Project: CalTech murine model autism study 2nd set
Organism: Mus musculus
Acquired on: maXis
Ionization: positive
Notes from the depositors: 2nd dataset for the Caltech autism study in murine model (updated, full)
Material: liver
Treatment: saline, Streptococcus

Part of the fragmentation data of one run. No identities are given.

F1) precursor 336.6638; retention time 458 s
93.071 15
104.104 35
122.031 18
131.087 23
133.091 16
136.929 27
139.072 16
146.071 19
160.102 15
167.022 15
167.045 41
184.073 46
191.029 21
198.947 19
209.046 18
218.043 20
221.923 26
225.065 17
237.085 21
237.114 18
240.022 16
240.098 52
252.971 15
254.996 22
258.042 15
269.944 16
272.976 21
282.127 24
286.021 20
291.082 21
291.142 100
291.330 20
292.146 20
311.164 32

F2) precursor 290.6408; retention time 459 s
86.095 44
87.050 54
104.106 93
104.131 54
112.994 64
118.919 46
119.086 58
136.936 39
143.089 54
149.010 34
154.942 36
164.034 46
165.913 39
171.113 75
172.955 75
180.961 53
181.031 58
182.998 51
184.069 63
201.971 47
203.062 44
216.981 41
226.000 36
240.104 41
246.999 37
252.097 46
253.153 47
254.151 46
256.003 47
258.161 51
261.209 36
262.157 53
262.319 39
280.110 36
282.151 100
289.097 76

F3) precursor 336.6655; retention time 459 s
95.086 53
104.109 44
110.972 42
112.032 58
113.099 44
117.073 39
120.051 39
137.925 66
154.940 46
158.041 56
184.070 64
198.964 41
203.976 36
211.091 54
214.111 56
228.982 56
237.188 41
240.095 49
243.013 36
244.134 71
253.153 59
254.147 46
262.152 47
262.923 61
263.010 36
273.707 54
282.986 39
290.046 100
290.149 39
290.934 42
291.148 85
297.323 46
334.079 46

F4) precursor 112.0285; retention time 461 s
84.016 6
88.025 6
93.020 40
97.009 9
98.006 7
99.020 8
101.087 7
110.015 10
112.029 100

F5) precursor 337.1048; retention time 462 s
104.109 10
112.991 11
134.992 7
135.126 10
165.020 8
172.937 7
175.030 9
183.117 9
185.083 6
189.005 11
189.131 14
194.868 9
206.990 10
212.014 11
218.137 7
219.134 8
220.059 7
223.055 10
231.178 6
240.102 6
241.021 7
244.139 10
247.011 10
254.139 13
259.027 8
263.005 9
272.238 8
275.193 11
278.079 8
281.012 7
303.189 11
317.175 8
323.241 9
326.370 12
335.225 10
337.102 100

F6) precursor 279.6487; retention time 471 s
86.095 12
93.928 7
104.109 14
112.997 6
121.100 5
125.000 34
131.007 7
136.934 12
139.030 5
149.035 6
159.043 6
162.946 8
167.047 12
181.025 7
184.032 5
184.076 83
185.071 8
190.045 5
198.973 5
216.983 5
239.101 8
240.102 100
241.095 7
241.116 9
242.104 7
257.107 6

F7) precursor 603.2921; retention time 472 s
104.106 19
121.100 14
129.061 17
155.011 92
160.127 16
175.110 19
175.155 29
184.075 82
189.127 33
203.187 20
210.967 20
219.181 16
228.973 18
260.928 14
269.227 100
287.242 80
288.242 68
317.062 41
319.193 16
337.200 18
351.656 16
361.283 30
362.267 21
368.789 16
441.239 30
459.325 17
479.182 14
498.211 17
544.343 45
551.314 26
564.293 21
567.764 16
582.234 16
600.361 15
601.392 15
603.288 26

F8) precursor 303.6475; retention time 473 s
79.053 8
81.069 9
104.111 13
112.995 8
117.074 10
125.000 38
147.042 9
155.988 10
180.963 8
181.028 8
182.029 11
182.102 10
184.074 100
198.975 11
205.116 8
210.970 10
216.973 20
217.019 9
224.108 9
229.098 16
232.066 11
237.091 9
240.099 81
241.109 18
246.994 9
249.078 21
252.116 8
253.047 9
255.090 9
259.101 9
261.096 9
268.096 12
293.161 8
295.143 10

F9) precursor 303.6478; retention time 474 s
88.038 14
91.053 8
93.068 11
95.048 7
104.108 34
106.054 13
107.069 10
117.071 16
125.001 27
130.053 11
135.114 9
136.932 18
157.008 8
161.041 7
162.945 12
181.027 10
184.074 97
185.183 15
193.044 9
197.055 11
198.971 16
199.980 7
205.212 7
224.064 7
228.982 17
234.127 9
240.099 100
241.100 14
264.065 9
267.013 8
267.154 8

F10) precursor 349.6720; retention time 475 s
97.030 9
98.974 9
104.106 10
105.042 8
106.050 12
131.088 8
133.105 11
136.062 14
165.093 11
166.061 8
180.926 10
181.031 30
184.075 58
195.129 12
200.979 8
215.061 11
218.061 8
228.058 14
228.976 11
239.136 11
240.101 55
241.103 13
243.009 8
247.057 8
265.074 7
269.101 9
270.022 14
292.147 11
293.902 8
296.070 21
303.875 12
304.148 100
308.045 10
335.284 13
344.075 9

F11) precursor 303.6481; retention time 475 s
86.095 48
88.035 17
93.068 27
95.088 22
118.921 33
121.103 18
124.996 22
135.011 19
136.932 28
143.083 17
150.100 16
155.992 16
157.035 15
158.036 19
166.071 28
173.957 18
180.956 25
181.025 22
184.074 100
185.072 33
185.133 22
198.970 19
215.063 24
221.064 19
223.063 17
227.061 19
240.103 83
255.095 18
260.975 22
267.108 26
275.090 24
277.121 23
284.308 20
293.141 17
295.142 34
301.689 22

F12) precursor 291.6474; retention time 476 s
86.086 21
86.098 23
88.042 39
89.041 24
91.054 22
95.088 26
107.088 36
116.038 27
116.994 27
118.923 69
124.999 100
154.944 21
165.057 22
176.044 26
180.959 41
184.004 31
184.076 79
211.964 26
224.100 37
228.974 22
240.092 51
246.999 31
256.952 24
263.104 28
265.148 23
287.151 22
288.153 30
290.112 29

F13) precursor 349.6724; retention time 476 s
81.069 32
118.922 56
121.105 58
123.053 28
127.076 33
134.104 35
145.103 40
150.065 31
154.945 39
184.035 32
184.062 56
184.989 35
199.065 28
225.074 36
237.079 71
239.903 29
240.101 100
246.993 28
254.970 32
277.186 36
278.956 28
279.119 40
282.108 42
293.129 32
294.989 29
296.925 38
302.159 51
304.151 65
314.067 35
327.655 68
328.091 25
328.156 25
329.243 29
338.203 40
347.134 36
347.237 46

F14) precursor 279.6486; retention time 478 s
86.097 8
95.087 20
104.106 71
105.112 17
112.992 50
118.923 15
125.000 9
131.003 15
136.929 8
140.926 11
149.028 7
154.944 17
161.071 8
162.945 18
167.045 21
172.955 18
180.956 26
184.074 100
198.971 20
210.967 14
216.981 21
228.978 21
240.100 38
258.040 16
271.146 21

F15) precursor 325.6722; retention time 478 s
104.108 46
105.125 8
109.106 11
111.150 8
125.001 12
126.003 7
136.933 18
141.034 7
167.019 13
167.067 9
184.074 71
197.981 8
216.978 11
224.082 7
228.984 13
239.978 8
240.033 9
240.104 50
241.109 10
258.041 10
261.850 7
271.146 12
279.847 8
280.149 100
280.907 8
282.146 12
286.062 7
287.749 10
289.154 53
291.149 11
300.993 9
303.175 7
314.174 8
319.164 8

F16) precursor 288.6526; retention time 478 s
78.049 11
81.075 9
83.087 9
99.080 9
104.089 9
104.107 11
121.106 15
124.999 12
133.068 12
140.988 17
184.077 100
185.077 18
189.163 10
190.964 10
196.930 18
214.941 17
216.943 11
216.984 20
225.044 16
236.049 10
237.992 9
240.102 71
241.091 10
254.099 12
256.002 37
259.111 10
274.013 13
275.010 15
280.149 19
284.006 12
285.122 12
287.137 35

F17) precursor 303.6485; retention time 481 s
79.053 25
93.067 17
101.060 22
104.105 100
117.071 24
118.921 53
119.084 18
125.005 22
128.062 27
130.999 17
133.100 19
136.931 68
143.090 16
144.956 17
145.101 28
149.010 29
154.941 46
163.016 30
172.955 31
184.073 57
193.042 17
198.971 81
208.922 19
216.980 44
228.977 48
229.085 19
236.986 20
240.102 48
258.052 25
266.891 16
289.209 19

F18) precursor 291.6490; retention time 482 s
79.053 15
93.068 14
97.101 15
104.108 74
112.991 62
116.988 12
118.922 23
120.089 16
129.992 17
131.004 39
133.071 15
149.011 16
162.951 26
184.074 100
198.972 64
201.163 14
201.935 15
210.967 14
216.983 52
225.056 12
228.978 22
230.970 25
240.029 17
240.099 26
246.988 21
249.979 16
254.836 24
256.078 13
256.966 12
262.115 16

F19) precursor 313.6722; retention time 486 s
125.000 20
135.100 6
149.013 6
149.062 11
150.038 9
154.942 8
184.072 42
185.997 8
193.044 6
194.163 6
219.803 6
222.764 8
224.048 8
231.071 7
238.980 7
239.049 13
240.100 46
252.958 7
257.000 7
265.054 9
271.133 8
275.062 6
276.792 7
277.170 15
289.051 6
291.173 6
292.964 6
296.066 9
297.173 6
298.297 7
313.673 100

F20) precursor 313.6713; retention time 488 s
83.088 12
85.104 17
86.093 11
131.005 19
136.929 10
149.017 33
149.061 47
153.060 16
156.140 11
167.023 20
167.107 11
171.011 16
180.952 10
183.117 13
184.076 17
186.934 11
221.032 19
228.979 11
240.099 32
250.182 16
258.045 18
258.113 13
259.183 11
262.032 13
267.016 18
276.045 15
277.154 27
277.216 16
282.170 13
286.160 13
292.122 16
294.955 10
295.119 19
296.308 12
312.068 13
313.672 100

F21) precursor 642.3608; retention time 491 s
122.055 7
136.928 6
152.072 17
170.081 13
188.091 40
206.100 8
220.042 16
221.039 8
251.040 6
265.255 8
294.078 12
309.288 6
339.255 8
339.292 99
340.292 19
350.038 5
369.205 6
473.171 5
473.200 6
474.202 10
474.300 5
489.137 6
494.282 5
514.291 5
540.315 10
543.023 6
547.232 7
554.241 6
558.329 16
559.318 6
560.321 6
589.312 6
606.348 11
624.345 15
629.821 5
642.360 100

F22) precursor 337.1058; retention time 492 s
118.071 5
123.113 3
154.945 6
166.023 4
169.009 6
172.955 4
175.895 5
187.144 6
208.985 4
212.114 7
215.131 7
224.053 7
240.243 5
244.077 5
253.092 5
260.122 6
263.010 3
266.165 3
269.148 7
275.080 7
275.117 5
279.085 4
281.097 8
287.070 4
297.076 8
301.162 8
308.153 7
309.110 7
314.024 5
324.192 7
328.667 7
335.149 3
335.186 4
335.227 9
335.363 4
337.105 100

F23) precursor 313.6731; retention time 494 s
77.952 6
81.069 4
104.106 10
131.004 17
136.934 7
144.986 6
149.014 12
158.039 6
158.988 4
162.947 4
167.048 4
179.018 4
180.955 4
184.076 34
210.971 11
214.992 3
215.168 3
216.983 4
226.016 5
228.978 3
239.208 4
240.100 9
246.977 4
256.125 4
277.156 9
286.151 5
311.193 5
313.673 100

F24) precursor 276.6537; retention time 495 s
81.071 100
85.103 12
93.072 9
95.082 72
100.990 10
104.104 10
107.093 15
109.100 24
123.120 36
133.100 11
137.131 45
137.935 13
139.030 12
143.084 11
147.040 9
151.147 24
152.906 8
158.012 12
158.933 10
173.137 18
177.160 11
180.954 9
181.119 26
184.079 18
185.072 8
187.146 17
190.970 15
195.139 14
205.133 8
209.150 34
216.983 11
233.236 10
237.186 10
243.210 9
244.022 12
261.219 16

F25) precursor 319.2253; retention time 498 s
145.018 6
149.013 5
149.059 4
153.981 5
178.918 4
184.076 6
187.979 4
224.934 5
228.971 4
240.103 3
246.980 4
252.957 4
254.019 3
255.204 5
256.003 4
260.125 5
265.114 5
275.156 7
277.131 3
278.025 5
280.977 5
294.943 3
301.211 29
303.293 5
306.182 8
307.158 5
308.034 5
316.373 6
317.204 7
317.319 9
319.223 100

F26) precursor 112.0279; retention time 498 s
75.010 7
79.023 9
84.013 8
86.992 6
88.007 16
90.945 6
93.021 26
97.008 12
97.027 9
98.010 7
99.021 12
100.012 17
106.012 8
110.017 14
112.028 100

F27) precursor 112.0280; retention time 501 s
93.019 58
97.010 39
98.010 17
99.024 16
102.027 7
106.013 13
107.013 19
109.018 5
112.028 100

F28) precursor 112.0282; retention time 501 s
79.000 9
84.011 8
88.004 19
89.002 10
93.018 42
97.010 30
99.020 16
100.011 18
106.014 13
107.016 5
110.014 10
112.029 100

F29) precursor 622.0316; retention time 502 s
121.000 1
153.953 1
215.019 1
242.278 2
243.937 1
244.920 1
248.921 2
248.990 2
265.950 1
269.943 3
279.236 2
290.932 3
291.140 2
300.021 1
351.960 4
352.948 2
393.966 3
413.981 3
421.726 1
437.688 1
442.008 1
448.249 2
455.985 3
477.983 3
483.577 2
500.047 2
528.367 1
540.005 4
557.979 2
558.019 2
573.369 2
574.271 1
605.107 1
619.284 1
619.362 10
622.029 100

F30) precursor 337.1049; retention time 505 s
139.038 7
146.966 6
149.010 7
150.106 6
157.021 6
161.097 5
166.076 8
167.035 6
181.028 6
184.079 9
194.030 6
198.012 9
209.059 9
210.108 8
217.054 6
231.039 6
241.095 9
255.065 9
256.140 9
258.004 9
261.042 5
272.970 6
274.038 7
279.229 9
289.945 5
291.922 10
293.036 8
295.187 9
299.155 5
300.013 6
304.963 6
315.028 5
330.042 5
332.047 6
335.208 6
337.105 100
